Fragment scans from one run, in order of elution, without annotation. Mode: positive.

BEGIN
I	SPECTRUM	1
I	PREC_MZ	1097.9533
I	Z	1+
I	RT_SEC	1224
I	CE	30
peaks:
121.1011  97
123.1175  69
135.1161  83
265.2502  74
287.9361  76
307.3008  373
310.3101  999
540.7414  65
589.5574  354
603.5731  263
604.5704  100
658.5554  157
826.4242  69
END

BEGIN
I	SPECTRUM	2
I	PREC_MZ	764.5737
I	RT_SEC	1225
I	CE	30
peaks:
88.1119  999
102.1275  366
END

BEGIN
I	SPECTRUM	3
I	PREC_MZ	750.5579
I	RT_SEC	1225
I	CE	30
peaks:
88.1119  999
END

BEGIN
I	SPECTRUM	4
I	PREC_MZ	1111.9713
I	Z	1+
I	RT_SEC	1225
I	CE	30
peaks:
116.1429  776
117.9195  581
120.6428  517
121.7901  577
603.5724  999
END

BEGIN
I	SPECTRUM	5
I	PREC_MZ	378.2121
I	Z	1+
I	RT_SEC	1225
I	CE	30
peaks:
88.1119  999
100.9677  615
280.7793  607
368.7229  654
END

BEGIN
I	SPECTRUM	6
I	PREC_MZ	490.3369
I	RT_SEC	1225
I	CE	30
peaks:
88.1118  999
102.1276  293
171.9086  139
202.9408  124
END

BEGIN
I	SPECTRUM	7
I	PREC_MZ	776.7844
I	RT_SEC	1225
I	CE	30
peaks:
102.1275  999
133.0867  40
184.0726  48
END

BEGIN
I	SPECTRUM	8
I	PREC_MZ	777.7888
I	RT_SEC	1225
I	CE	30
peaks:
88.1112  45
102.1274  999
103.1312  84
109.1010  47
123.1158  44
252.9324  48
493.4233  68
521.4594  88
549.4857  52
END

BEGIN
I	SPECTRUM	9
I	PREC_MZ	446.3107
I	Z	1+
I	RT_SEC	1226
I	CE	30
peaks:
61.9015  129
88.1118  999
102.1277  412
272.8776  114
END

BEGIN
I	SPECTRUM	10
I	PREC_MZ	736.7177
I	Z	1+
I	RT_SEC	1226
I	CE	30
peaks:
88.1118  999
279.8714  678
307.7176  542
494.2777  624
END

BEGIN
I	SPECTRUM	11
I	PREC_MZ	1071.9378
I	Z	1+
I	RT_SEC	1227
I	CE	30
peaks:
125.1615  855
376.9135  820
441.8645  907
609.2290  992
750.9224  999
756.5598  959
813.6802  939
815.4668  884
END

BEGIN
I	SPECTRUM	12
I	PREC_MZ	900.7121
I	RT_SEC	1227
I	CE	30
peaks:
212.2509  91
288.2850  98
318.3013  113
501.8053  104
693.2028  116
798.7934  103
900.7140  999
END

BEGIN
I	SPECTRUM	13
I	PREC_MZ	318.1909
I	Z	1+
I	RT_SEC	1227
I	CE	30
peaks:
135.8521  839
206.4307  892
271.6073  999
END

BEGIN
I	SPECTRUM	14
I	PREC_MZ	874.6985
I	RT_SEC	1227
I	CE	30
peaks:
155.8332  45
181.9387  46
606.4603  102
874.6978  999
END

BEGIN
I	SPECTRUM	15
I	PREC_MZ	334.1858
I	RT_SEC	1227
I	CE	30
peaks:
64.2246  687
66.8276  696
86.6206  725
88.1118  999
88.9573  654
90.2534  666
181.2826  652
END

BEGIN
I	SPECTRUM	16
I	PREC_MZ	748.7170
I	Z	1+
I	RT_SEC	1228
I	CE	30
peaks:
88.1120  999
319.1035  898
324.7236  839
333.0605  815
343.8858  816
419.1754  806
END

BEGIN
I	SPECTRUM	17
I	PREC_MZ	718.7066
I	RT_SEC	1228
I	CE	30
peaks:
88.1124  999
238.8005  777
273.8069  723
499.7413  769
END

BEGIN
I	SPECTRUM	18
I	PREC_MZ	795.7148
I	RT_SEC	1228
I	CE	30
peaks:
95.0856  511
97.8603  453
109.1007  452
118.0112  445
257.2392  533
285.7390  459
509.4463  485
550.4985  753
551.4990  999
552.4977  730
END

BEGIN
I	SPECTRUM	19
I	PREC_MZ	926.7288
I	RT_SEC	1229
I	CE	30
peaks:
102.9710  102
436.4016  79
454.9149  81
926.7289  999
END

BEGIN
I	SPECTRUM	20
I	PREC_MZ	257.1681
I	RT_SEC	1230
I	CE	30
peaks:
61.9325  102
74.9007  113
100.9344  117
175.0894  114
257.1677  999
END

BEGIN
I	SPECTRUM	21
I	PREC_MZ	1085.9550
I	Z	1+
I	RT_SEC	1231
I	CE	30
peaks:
193.1508  84
286.9915  76
310.3105  336
534.1042  100
591.5714  999
592.5800  100
796.3767  77
END

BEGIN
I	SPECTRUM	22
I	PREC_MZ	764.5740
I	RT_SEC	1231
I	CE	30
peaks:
88.1120  319
102.1275  999
END

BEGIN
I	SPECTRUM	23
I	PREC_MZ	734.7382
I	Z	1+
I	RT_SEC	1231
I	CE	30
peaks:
127.3590  925
147.5344  885
158.7153  999
END

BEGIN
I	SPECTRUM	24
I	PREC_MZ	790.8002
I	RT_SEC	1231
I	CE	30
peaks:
102.1275  999
END

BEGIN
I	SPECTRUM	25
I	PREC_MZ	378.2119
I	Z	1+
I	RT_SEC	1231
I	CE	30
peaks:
63.8070  403
86.6746  406
87.1727  361
88.1122  999
110.2049  398
147.2916  359
148.8491  385
167.8156  427
END

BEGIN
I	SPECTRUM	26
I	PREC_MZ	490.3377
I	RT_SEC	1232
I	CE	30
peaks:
88.1118  999
102.1277  212
118.7127  101
171.0332  93
END

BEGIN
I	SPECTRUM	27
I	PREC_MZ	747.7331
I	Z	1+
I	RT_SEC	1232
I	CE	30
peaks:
81.3421  811
89.0599  999
END

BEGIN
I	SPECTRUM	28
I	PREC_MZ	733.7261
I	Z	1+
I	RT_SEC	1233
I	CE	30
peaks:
85.8920  662
264.8223  760
619.3563  999
END

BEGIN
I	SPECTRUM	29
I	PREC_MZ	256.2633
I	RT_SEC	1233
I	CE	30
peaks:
57.3589  93
58.4619  88
194.0102  185
256.2631  999
END

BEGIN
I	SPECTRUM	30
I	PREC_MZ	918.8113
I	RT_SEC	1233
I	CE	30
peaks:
102.1275  999
276.7383  429
603.5364  652
643.4049  438
END

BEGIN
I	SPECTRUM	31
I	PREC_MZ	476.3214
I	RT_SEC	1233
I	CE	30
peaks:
64.0877  137
74.5755  148
88.1118  999
102.1276  431
116.1830  140
225.6451  136
END

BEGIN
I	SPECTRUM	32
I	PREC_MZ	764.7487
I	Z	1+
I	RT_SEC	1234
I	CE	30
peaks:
88.1119  126
102.1275  999
END

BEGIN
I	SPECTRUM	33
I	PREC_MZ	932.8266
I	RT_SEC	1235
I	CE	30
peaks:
123.1163  459
356.0457  358
439.5368  412
454.4945  339
464.1394  368
519.2637  363
617.5538  999
634.3391  396
675.3732  405
797.7863  371
END

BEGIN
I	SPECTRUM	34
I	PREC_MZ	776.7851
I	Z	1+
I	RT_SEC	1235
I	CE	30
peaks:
88.1119  999
102.1280  124
133.0859  189
338.9213  121
END

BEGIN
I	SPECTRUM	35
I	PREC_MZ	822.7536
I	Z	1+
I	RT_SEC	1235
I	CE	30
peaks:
95.0854  627
109.1009  393
121.1012  282
524.4759  560
533.4573  436
534.4671  321
535.4626  642
536.4658  529
537.4706  453
555.4406  385
561.4847  381
562.4933  678
563.4949  999
564.4972  303
578.5160  440
597.4870  409
END

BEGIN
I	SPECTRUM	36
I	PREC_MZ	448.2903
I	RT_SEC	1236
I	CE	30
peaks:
88.1118  999
99.8939  80
102.1275  229
370.1024  73
END

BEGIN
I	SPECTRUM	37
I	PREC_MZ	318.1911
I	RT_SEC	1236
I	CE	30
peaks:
51.7894  854
54.6623  868
69.4348  723
74.0965  999
83.7696  919
123.0801  836
160.2931  799
233.6389  730
END

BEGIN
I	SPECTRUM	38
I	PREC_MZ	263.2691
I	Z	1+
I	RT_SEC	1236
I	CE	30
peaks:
62.9460  105
77.9157  97
132.1380  999
146.1536  202
END

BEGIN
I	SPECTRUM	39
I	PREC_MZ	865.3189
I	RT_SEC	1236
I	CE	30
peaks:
102.1278  999
146.5861  203
433.5775  231
END

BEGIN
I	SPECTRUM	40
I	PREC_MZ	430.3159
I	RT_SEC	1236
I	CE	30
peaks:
68.9762  145
88.1119  999
102.1277  497
301.8868  146
END

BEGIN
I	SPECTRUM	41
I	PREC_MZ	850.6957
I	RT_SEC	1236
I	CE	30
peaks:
535.4693  86
559.4712  91
582.4587  103
850.6938  999
END

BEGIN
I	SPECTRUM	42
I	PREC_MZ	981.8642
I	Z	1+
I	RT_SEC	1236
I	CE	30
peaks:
120.0964  878
198.2246  851
230.8697  952
348.3645  867
410.4969  999
END

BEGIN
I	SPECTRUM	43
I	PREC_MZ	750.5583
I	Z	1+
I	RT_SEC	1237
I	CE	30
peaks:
88.1119  999
END

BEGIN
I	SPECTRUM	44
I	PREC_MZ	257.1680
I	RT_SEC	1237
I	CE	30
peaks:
106.9193  90
175.0909  108
257.1674  999
END

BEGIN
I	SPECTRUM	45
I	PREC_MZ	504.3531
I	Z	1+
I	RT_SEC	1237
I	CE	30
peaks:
69.9405  113
88.1118  999
89.1160  134
102.1278  367
END

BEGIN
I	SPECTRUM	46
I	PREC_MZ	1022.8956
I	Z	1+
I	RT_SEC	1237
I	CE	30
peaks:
113.0599  999
347.5005  287
END

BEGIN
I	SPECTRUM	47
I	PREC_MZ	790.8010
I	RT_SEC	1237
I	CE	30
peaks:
88.1119  685
89.0596  454
102.1274  999
133.0858  440
170.1635  271
219.1416  280
493.1987  253
547.2908  292
END

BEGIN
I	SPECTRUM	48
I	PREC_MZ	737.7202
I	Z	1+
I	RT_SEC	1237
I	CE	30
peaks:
84.4646  809
90.2890  842
104.0233  858
110.6517  861
144.6091  872
151.5041  746
170.1773  804
644.7466  999
END

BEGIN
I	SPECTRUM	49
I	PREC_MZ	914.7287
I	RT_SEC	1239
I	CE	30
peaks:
302.1634  55
914.7271  999
END

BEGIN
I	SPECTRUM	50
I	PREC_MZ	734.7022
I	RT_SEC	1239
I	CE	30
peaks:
88.1123  993
102.1264  711
203.7806  999
495.5598  720
537.1823  741
608.6096  751
END

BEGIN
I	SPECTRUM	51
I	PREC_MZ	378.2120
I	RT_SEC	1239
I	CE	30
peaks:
56.0122  399
65.9497  451
88.1122  999
102.1273  557
END

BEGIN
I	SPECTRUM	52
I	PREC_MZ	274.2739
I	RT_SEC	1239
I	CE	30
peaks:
67.1310  215
197.9216  203
274.2717  999
END

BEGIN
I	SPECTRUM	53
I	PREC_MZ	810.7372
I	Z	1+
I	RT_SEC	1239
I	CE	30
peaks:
94.8561  802
102.1276  973
523.4666  881
549.4869  999
750.3939  803
END

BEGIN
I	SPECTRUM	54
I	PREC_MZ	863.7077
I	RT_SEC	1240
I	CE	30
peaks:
95.0850  27
95.9678  41
109.1011  30
112.0685  25
245.7659  26
261.8902  24
535.0047  30
573.4916  36
587.4970  34
595.4695  39
609.4846  63
689.0890  25
863.7076  999
END

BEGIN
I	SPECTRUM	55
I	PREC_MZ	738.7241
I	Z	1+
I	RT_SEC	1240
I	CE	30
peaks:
155.0210  999
371.9214  927
633.6718  881
677.9957  968
END

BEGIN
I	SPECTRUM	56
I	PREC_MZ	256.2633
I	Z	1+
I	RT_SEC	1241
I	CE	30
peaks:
87.9397  89
194.0103  125
256.2631  999
END

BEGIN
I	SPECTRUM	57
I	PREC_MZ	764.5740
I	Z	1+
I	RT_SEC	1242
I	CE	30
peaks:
88.1119  45
102.1275  999
END

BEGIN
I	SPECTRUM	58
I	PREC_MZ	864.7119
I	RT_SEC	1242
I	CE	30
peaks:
107.6091  68
129.7567  66
135.6983  68
189.2476  73
288.1321  63
544.3376  70
864.7084  999
END

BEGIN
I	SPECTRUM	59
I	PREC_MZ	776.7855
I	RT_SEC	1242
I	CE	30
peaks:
88.1121  999
133.0858  664
498.3757  506
512.6751  567
638.9276  549
END

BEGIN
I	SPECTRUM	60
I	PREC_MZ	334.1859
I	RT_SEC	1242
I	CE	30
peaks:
54.2398  999
61.5147  869
98.5015  938
251.0664  878
END

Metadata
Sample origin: Caenorhabditis elegans
Mass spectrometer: Thermo Orbitrap ID-X Tribrid
Time: day 1 adult
Material: whole worms (day 1 adults)
Medium: NGM plates with OP50, 51 mM NaCl
Method: positive mode lipidomics, C18
Genotype: osm-8(dr170) mutant
This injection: sample source: C.Elegans tissue
Title: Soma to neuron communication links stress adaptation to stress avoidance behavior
